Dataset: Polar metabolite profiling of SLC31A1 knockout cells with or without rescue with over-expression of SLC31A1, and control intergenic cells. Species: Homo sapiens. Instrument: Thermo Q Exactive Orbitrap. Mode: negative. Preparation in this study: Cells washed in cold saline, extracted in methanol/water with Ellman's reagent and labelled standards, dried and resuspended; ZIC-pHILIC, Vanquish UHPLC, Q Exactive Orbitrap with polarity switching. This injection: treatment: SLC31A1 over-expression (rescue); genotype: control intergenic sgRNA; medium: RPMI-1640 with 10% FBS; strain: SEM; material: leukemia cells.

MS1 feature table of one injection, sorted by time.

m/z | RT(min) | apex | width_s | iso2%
743.544 | 2.02 | 5.5e5 | 17 | -
274.029 | 2.02 | 5.0e5 | 5 | -
216.993 | 2.02 | 4.7e5 | 30 | -
130.931 | 2.02 | 4.7e5 | 16 | -
860.610 | 2.02 | 4.2e5 | 6 | -
842.557 | 2.02 | 4.0e5 | 13 | -
300.001 | 2.02 | 3.9e5 | 7 | -
379.195 | 2.02 | 3.7e5 | 8 | -
478.295 | 2.02 | 3.7e5 | 8 | -
437.268 | 2.02 | 3.2e5 | 13 | -
421.943 | 2.02 | 3.2e5 | 8 | -
591.945 | 2.04 | 2.7e6 | 10 | 21
359.169 | 2.04 | 2.3e6 | 8 | -
667.192 | 2.04 | 6.3e5 | 6 | -
303.948 | 2.04 | 4.6e5 | 8 | -
747.040 | 2.04 | 2.1e6 | 6 | -
575.950 | 2.04 | 1.3e6 | 8 | -
229.959 | 2.04 | 1.2e6 | 11 | -
202.145 | 2.04 | 1.1e6 | 10 | -
657.135 | 2.04 | 1.0e6 | 5 | 18
391.196 | 2.04 | 1.0e6 | 9 | -
123.902 | 2.04 | 8.9e5 | 43 | -
822.580 | 2.04 | 8.2e5 | 19 | -
177.092 | 2.04 | 7.9e5 | 8 | -
355.074 | 2.04 | 7.8e5 | 8 | -
242.052 | 2.04 | 7.7e5 | 6 | -
297.055 | 2.04 | 6.6e5 | 8 | -
647.077 | 2.04 | 6.2e5 | 6 | -
117.035 | 2.04 | 6.0e5 | 8 | -
443.202 | 2.04 | 5.7e5 | 8 | -
301.012 | 2.04 | 5.6e5 | 8 | -
173.118 | 2.04 | 5.1e5 | 13 | -
227.038 | 2.04 | 5.1e5 | 8 | -
272.050 | 2.04 | 5.0e5 | 8 | -
635.212 | 2.04 | 4.4e5 | 5 | -
187.134 | 2.04 | 4.0e5 | 8 | -
307.163 | 2.04 | 3.7e5 | 6 | -
306.995 | 2.04 | 3.6e5 | 6 | -
247.055 | 2.04 | 3.4e5 | 6 | -
229.987 | 2.04 | 3.1e5 | 3 | -
